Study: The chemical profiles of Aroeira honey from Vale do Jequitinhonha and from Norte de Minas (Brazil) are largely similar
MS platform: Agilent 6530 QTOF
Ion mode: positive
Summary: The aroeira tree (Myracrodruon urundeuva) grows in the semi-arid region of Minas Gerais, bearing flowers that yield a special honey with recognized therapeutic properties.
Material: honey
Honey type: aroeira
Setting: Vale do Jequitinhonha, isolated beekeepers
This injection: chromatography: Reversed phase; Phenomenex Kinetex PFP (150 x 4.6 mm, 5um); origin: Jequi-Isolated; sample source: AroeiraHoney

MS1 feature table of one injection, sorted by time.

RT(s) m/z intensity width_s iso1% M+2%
486 334.107 1.0e3 6 - -
486 363.115 1.0e3 7 - -
486 317.112 9.4e2 13 - -
486 241.946 1.9e3 5 - -
486 132.102 1.4e3 9 - -
486 104.052 9.9e2 12 - -
487 393.300 1.5e3 4 - -
487 262.142 9.9e2 6 - -
487 279.159 1.5e3 16 - -
487 114.067 1.3e3 3 - -
487 152.982 1.2e3 14 - -
487 129.054 1.0e3 7 - -
488 331.128 3.7e3 4 - -
488 242.093 2.2e3 3 - -
488 134.940 1.1e3 5 - -
488 485.210 9.3e2 15 - -
488 217.108 1.3e3 4 - -
488 106.972 1.2e3 5 - -
488 144.981 9.9e2 5 - -
489 315.158 2.1e3 30 - -
489 223.063 1.1e3 12 - -
489 257.092 2.1e3 4 - -
489 356.134 1.3e3 4 - -
489 924.012 1.3e3 14 - -
489 243.942 1.0e3 20 - -
490 266.138 2.5e3 5 - -
490 158.059 1.1e3 4 - -
490 201.103 3.5e3 4 - -
490 327.135 3.3e3 3 27 -
490 150.128 2.1e3 7 - -
490 353.302 1.1e3 22 - -
490 273.123 9.2e2 6 - -
490 145.088 9.2e2 5 - -
492 446.800 1.1e3 5 - -
492 140.954 1.2e3 7 - -
493 151.111 1.0e3 7 - -
493 186.149 1.5e3 16 - -
493 175.919 1.4e3 3 - -
493 347.085 1.0e3 21 - -
494 371.168 3.2e3 5 19 -
494 451.171 1.7e3 5 - -
494 279.132 1.7e3 5 - -
494 194.118 1.0e3 25 - -
494 347.123 1.6e3 9 - -
494 265.024 1.3e3 12 - -
494 365.103 1.2e3 6 - -
494 144.099 9.7e2 7 - -
495 124.040 1.4e3 10 - -
495 465.191 9.3e2 12 - -
495 225.109 3.0e3 9 - -
495 351.080 1.1e3 9 - -
496 321.144 2.7e3 10 - -
496 408.165 2.0e3 20 36 -
496 193.929 1.3e3 19 - -
496 363.116 1.2e3 9 - -
496 331.129 3.4e3 6 - -
496 218.067 1.6e3 6 - -
496 132.081 1.4e3 8 - -
496 411.111 1.2e3 5 - -
496 165.064 1.1e3 5 - -
496 152.980 1.0e3 30 - -
496 350.192 9.9e2 5 - -
497 276.123 2.7e3 9 - -
497 391.285 1.8e3 37 - -
497 137.063 1.1e3 9 - -
497 238.097 1.1e3 4 - -
497 405.105 9.4e2 4 - -
497 146.060 3.3e3 5 - -
497 306.152 2.5e3 3 - -
497 234.149 1.8e3 30 - -
497 211.087 1.6e3 4 - -
497 118.066 1.3e3 7 - -
497 258.111 1.1e3 4 - -
497 102.944 1.1e3 5 - -
497 156.079 9.5e2 12 - -
498 135.044 2.3e3 5 - -
498 332.116 1.8e3 6 - -
498 205.096 1.0e3 4 - -
498 128.952 1.8e3 23 - -
498 290.113 1.8e3 3 - -
498 107.088 1.1e3 6 - -
498 136.044 9.2e2 4 - -
499 303.135 3.0e3 6 - -
499 398.180 1.2e3 3 - -
499 113.059 1.0e3 11 - -
499 216.979 1.0e3 35 - -
499 207.112 1.3e3 5 - -
499 171.095 1.0e3 11 - -
500 410.134 1.7e3 4 - -
500 259.079 9.5e2 14 - -
500 185.110 1.2e3 11 - -
500 162.109 1.1e3 5 - -
501 347.127 1.2e3 10 - -
501 208.108 1.5e3 4 - -
501 233.134 1.5e3 3 - -
501 154.975 1.0e3 7 - -
501 145.083 9.5e2 11 - -
502 170.997 1.4e3 12 - -
502 158.996 9.3e2 5 - -
502 217.106 1.9e3 35 - -
502 274.109 1.6e3 3 - -
502 279.156 1.6e3 10 - -
502 360.105 1.5e3 11 - -
502 133.064 1.3e3 11 - -
502 128.144 1.0e3 16 - -
503 113.964 2.7e3 11 - -
503 304.132 2.3e3 3 - -
503 943.990 1.9e3 11 23 -
503 267.120 1.5e3 4 - -
503 311.136 1.2e3 12 - -
503 231.118 1.1e3 9 - -
503 223.097 9.5e2 15 - -
503 315.157 1.7e3 8 - -
503 274.106 1.2e3 5 - -
504 463.171 1.6e3 6 - -
504 319.132 1.1e3 3 - -
504 408.163 9.7e2 7 - -
505 126.967 1.3e3 15 - -
505 265.022 1.0e3 15 - -
505 313.125 9.3e2 6 - -
505 355.186 3.2e3 4 - -
505 140.999 9.8e2 6 - -
506 321.122 2.9e3 5 - -
506 283.175 2.7e3 6 - -
506 150.113 1.7e3 7 - -
506 357.099 1.2e3 4 - -
506 129.102 1.2e3 18 - -
506 289.095 1.1e3 8 - -
507 414.270 1.5e3 23 - -
507 509.175 1.5e3 4 - -
507 400.148 1.5e3 4 - -
507 194.116 1.2e3 8 - -
507 122.056 1.1e3 7 - -
507 194.119 1.6e3 7 - -
507 109.078 1.0e3 9 - -
507 243.942 9.9e2 36 - -
508 190.123 3.3e3 4 18 -
508 499.142 2.8e3 4 - -
508 445.796 2.7e3 65 - -
508 310.132 1.1e3 7 - -
508 116.070 1.3e3 4 - -
508 122.054 1.1e3 8 - -
509 112.956 1.7e3 9 - -
509 507.266 1.1e3 5 - -
509 151.028 1.1e3 10 - -
509 133.065 9.7e2 7 - -
510 128.951 1.9e3 32 - -
510 137.060 1.2e3 14 - -
510 261.046 1.2e3 5 - -
510 124.040 1.0e3 5 - -
510 349.185 9.3e2 4 - -
511 325.121 2.5e3 5 - -
511 287.109 2.0e3 4 - -
511 132.102 1.8e3 3 - -
511 463.169 1.1e3 5 - -
511 121.083 1.0e3 6 - -
511 325.117 2.8e3 4 26 -
511 136.112 1.2e3 7 - -
511 127.073 1.2e3 26 - -
511 311.141 1.2e3 6 - -
511 111.044 9.5e2 33 - -
512 149.058 1.7e3 12 - -
512 382.148 1.4e3 22 - -
512 333.142 1.2e3 8 - -
512 109.064 1.2e3 7 - -
512 128.051 1.2e3 7 - -
512 134.942 1.1e3 16 - -
512 193.932 1.0e3 6 - -
512 324.148 1.2e3 3 - -
512 160.114 1.0e3 4 - -
513 275.050 2.6e3 13 - -
513 217.103 1.8e3 5 - -
513 169.077 1.9e3 3 - -
513 363.116 1.2e3 14 - -
514 347.124 1.9e3 27 - -
514 110.073 1.2e3 3 - -
514 120.907 1.0e3 18 - -
514 161.105 2.3e3 5 - -
514 479.166 1.8e3 4 29 -
514 135.081 1.7e3 4 - -
514 309.126 1.3e3 10 - -
515 336.156 9.7e2 3 - -
515 126.949 9.2e2 5 - -
515 127.052 1.1e3 5 - -
515 145.123 9.9e2 3 - -
516 131.070 2.7e3 4 - -
516 365.106 1.4e3 23 - -
516 141.003 1.3e3 29 - -
516 265.026 1.1e3 11 - -
516 227.079 3.5e3 4 - -
516 375.156 1.6e3 7 - -
516 103.055 1.5e3 5 - -
516 447.134 1.4e3 4 - -
516 425.146 1.3e3 3 - -
516 399.128 1.2e3 9 - -
517 373.184 2.9e3 9 19 -
517 144.045 1.4e3 5 - -
517 399.125 1.4e3 4 - -
517 465.187 1.4e3 6 - -
517 241.092 1.1e3 9 - -
517 157.076 9.4e2 5 - -
517 162.111 1.0e3 8 - -
518 244.096 2.2e3 3 - -
518 347.083 1.4e3 20 - -
518 233.138 1.2e3 10 - -
518 140.956 1.2e3 30 - -
519 280.145 2.0e3 5 - -
519 340.169 1.0e3 5 - -
520 152.903 1.5e3 37 - -
520 116.931 1.4e3 14 - -
520 122.968 1.3e3 30 - -
520 406.138 1.3e3 2 - -
520 126.968 1.2e3 6 - -
520 234.148 1.6e3 17 - -
520 405.165 1.5e3 5 - -
520 360.106 9.6e2 12 - -
521 297.030 1.3e3 11 - -
521 137.965 1.1e3 13 - -
521 310.131 9.8e2 10 - -
521 143.068 9.4e2 2 - -
521 287.105 1.9e3 6 - -
521 140.958 1.1e3 6 - -
522 256.109 1.5e3 3 - -
522 304.126 1.3e3 4 - -
522 111.044 1.1e3 18 - -
522 245.092 1.1e3 4 - -
522 283.109 9.5e2 7 - -
523 261.043 1.4e3 6 - -
523 279.159 1.4e3 8 - -
523 194.118 1.1e3 20 - -
523 240.943 2.9e3 446 - -
523 100.933 1.9e3 4 - -
523 522.187 1.3e3 5 - -
523 179.072 1.3e3 3 - -
523 365.170 1.2e3 4 - -
524 158.060 1.9e3 4 - -
524 349.137 1.1e3 6 - -
524 943.994 1.8e3 6 - -
524 120.954 1.5e3 61 - -
524 265.024 1.4e3 4 - -
525 211.087 2.6e3 4 - -
525 271.108 2.2e3 4 - -
525 229.069 1.4e3 15 - -
525 198.080 1.3e3 3 - -
525 457.184 1.0e3 4 - -
525 313.178 9.9e2 13 - -
525 152.981 9.5e2 12 - -
525 216.981 9.2e2 7 - -
525 373.180 2.4e3 2 - -
525 193.931 9.6e2 12 - -
526 263.139 2.7e3 7 - -
526 273.185 1.2e3 9 - -
526 345.042 1.9e3 13 - -
526 233.134 1.3e3 4 - -
527 266.129 3.5e3 4 25 -
527 136.112 1.6e3 6 - -
527 155.154 2.9e3 13 - -
527 376.105 1.1e3 6 - -
527 355.071 1.1e3 5 - -
527 555.970 1.0e3 4 - -
528 317.112 2.0e3 3 - -
528 556.963 1.9e3 5 - -
528 129.102 1.6e3 10 - -
528 145.123 9.6e2 8 - -
528 391.284 2.3e3 17 - -
528 422.230 1.1e3 5 - -
529 554.967 3.4e3 5 - -
529 552.967 2.1e3 5 - -
529 579.298 1.1e3 5 - -
529 138.965 1.1e3 22 - -
529 167.035 1.1e3 13 - -
529 303.146 1.4e3 11 - -
530 161.059 1.8e3 35 - -
530 137.964 1.2e3 13 - -
530 273.182 9.5e2 21 - -
530 151.112 9.3e2 8 - -
530 393.297 2.5e3 11 - -
530 387.143 1.2e3 5 - -
531 329.172 3.0e3 21 - -
531 297.240 2.6e3 19 28 -
531 349.098 1.4e3 13 - -
531 428.191 1.4e3 4 - -
531 379.282 9.7e2 7 - -
531 335.100 9.6e2 7 - -
531 228.033 9.4e2 6 - -
531 943.991 2.3e3 7 36 -
531 414.270 2.2e3 10 - -
531 425.148 1.7e3 4 - -
531 223.002 1.7e3 7 - -
531 209.114 1.5e3 8 - -
531 107.050 1.3e3 10 - -
531 226.956 1.1e3 6 - -
531 210.961 1.1e3 5 - -
531 240.974 9.4e2 6 - -
532 264.980 2.9e3 5 - -
532 159.042 2.9e3 5 - -
532 236.984 2.9e3 5 - -
532 403.070 2.3e3 4 - -
532 425.054 2.2e3 5 - -
532 207.032 2.0e3 9 - -
532 401.032 1.7e3 4 - -
532 431.067 1.5e3 4 - -
532 313.178 1.3e3 7 - -
532 360.106 1.2e3 5 - -
532 240.978 1.2e3 7 - -
532 284.998 1.1e3 6 - -
532 316.950 1.0e3 4 - -
533 118.980 3.0e3 5 - -
533 205.033 2.8e3 5 - -
533 567.117 2.6e3 3 - -
533 253.028 2.0e3 5 - -
533 234.031 1.9e3 6 - -
533 369.081 1.8e3 5 - -
533 607.109 1.8e3 3 - -
533 156.031 1.6e3 5 - -
533 449.077 1.5e3 3 - -
533 353.302 1.2e3 24 - -
533 235.025 1.2e3 6 - -
533 307.150 1.2e3 6 - -
533 275.132 1.1e3 4 - -
533 681.222 1.1e3 2 - -
533 102.507 1.1e3 3 - -
533 583.133 1.1e3 4 - -
533 136.050 1.0e3 6 - -
533 501.045 9.6e2 3 - -
533 208.990 3.1e3 6 - -
533 135.044 2.9e3 8 - -
533 315.156 2.5e3 16 26 -
533 238.978 2.5e3 8 - -
533 105.035 2.0e3 6 - -
533 365.107 1.6e3 10 - -
533 147.984 1.5e3 6 - -
533 225.001 1.3e3 3 - -
533 160.991 1.3e3 7 - -
533 148.991 1.0e3 5 - -
534 254.951 2.3e3 6 - -
534 225.034 2.0e3 5 - -
534 321.095 1.9e3 5 - -
534 119.050 1.1e3 6 - -
534 441.300 1.0e3 5 - -
534 235.029 1.5e3 8 - -
534 287.111 1.5e3 8 - -
534 455.150 1.4e3 4 - -
534 241.098 1.1e3 8 - -
534 257.133 1.1e3 6 - -
534 281.101 9.7e2 7 - -
535 175.123 1.8e3 4 - -
535 170.070 1.3e3 3 - -
535 243.114 1.0e3 5 - -
535 167.034 9.9e2 9 - -
535 195.093 1.4e3 3 - -
535 115.055 1.4e3 5 - -
536 267.119 2.2e3 5 - -
536 143.072 2.1e3 4 - -
536 129.101 1.4e3 7 - -
536 425.214 1.0e3 6 - -
536 205.016 9.3e2 4 - -
536 149.062 1.5e3 8 - -
536 343.127 1.2e3 4 - -
536 329.114 1.0e3 7 - -
537 293.099 1.4e3 4 - -
537 116.070 1.1e3 8 - -
537 265.024 9.7e2 6 - -
537 327.201 3.2e3 5 17 -
537 344.229 1.5e3 5 - -
538 299.105 2.7e3 5 - -
538 151.074 1.5e3 6 - -
538 365.158 1.5e3 3 - -
538 122.966 9.6e2 13 - -
538 309.123 9.5e2 5 - -
538 123.081 9.4e2 7 - -
538 120.082 3.1e3 5 - -
539 130.191 1.5e3 4 - -
539 345.151 1.3e3 5 - -
539 118.065 2.8e3 6 - -
539 117.058 2.3e3 8 - -
539 384.159 1.7e3 4 36 -
539 255.268 9.5e2 7 - -
539 324.134 9.4e2 16 - -
540 351.134 1.6e3 5 - -
540 128.050 1.6e3 3 - -
540 104.050 1.5e3 4 - -
540 257.128 1.4e3 6 - -
540 325.073 1.2e3 5 - -
540 218.118 1.7e3 5 - -
541 135.117 2.7e3 4 - -
541 153.129 2.1e3 4 - -
541 287.108 1.7e3 8 - -
541 209.084 9.2e2 2 - -
541 303.102 2.4e3 5 - -
541 110.070 1.4e3 11 - -
541 121.098 9.6e2 3 - -
542 221.117 1.4e3 4 - -
542 133.102 1.3e3 7 - -
542 209.115 3.7e3 4 - -
542 245.136 2.5e3 14 - -
542 271.086 1.4e3 3 - -
542 127.073 1.3e3 24 - -
542 186.147 1.1e3 7 - -
543 225.108 2.2e3 6 - -
